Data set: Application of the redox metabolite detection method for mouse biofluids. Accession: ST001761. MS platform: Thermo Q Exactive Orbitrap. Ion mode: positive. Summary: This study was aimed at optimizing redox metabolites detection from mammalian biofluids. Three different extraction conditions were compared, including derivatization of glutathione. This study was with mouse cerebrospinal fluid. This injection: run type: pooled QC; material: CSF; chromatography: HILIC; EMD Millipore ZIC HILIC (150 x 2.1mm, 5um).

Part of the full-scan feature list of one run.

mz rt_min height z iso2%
242.284 4.28 2.2e4 - -
240.142 4.31 4.4e4 - -
830.901 4.31 4.0e4 - -
127.075 4.31 2.7e4 - -
154.086 4.31 2.7e4 - -
837.770 4.31 2.5e4 - -
203.143 4.31 2.4e4 - -
759.220 4.31 2.2e4 - -
355.005 4.33 7.9e4 - -
90.548 4.33 6.6e4 - -
90.546 4.33 4.9e4 - -
280.162 4.33 3.1e4 - -
461.272 4.33 3.0e4 - -
260.076 4.33 2.8e4 - -
439.381 4.33 2.6e4 - -
686.200 4.33 2.1e4 - -
287.221 4.33 2.0e4 - -
161.056 4.36 7.5e4 - -
202.107 4.36 6.4e4 - -
477.397 4.36 4.4e4 - -
153.091 4.36 3.4e4 - -
319.284 4.36 2.8e4 - -
125.096 4.36 2.8e4 - -
308.097 4.36 2.8e4 - -
183.101 4.36 2.7e4 - -
411.178 4.36 2.5e4 - -
496.938 4.38 5.9e4 - -
437.140 4.38 4.9e4 - -
417.238 4.38 2.6e4 - -
158.190 4.38 2.5e4 - -
600.467 4.38 2.5e4 - -
378.357 4.41 3.8e4 - -
174.076 4.41 3.7e4 - -
823.756 4.41 3.3e4 - -
242.100 4.41 3.1e4 - -
516.979 4.41 2.9e4 - -
193.159 4.41 2.5e4 - -
144.085 4.43 7.6e4 - -
208.081 4.43 4.6e4 - -
782.720 4.43 2.9e4 - -
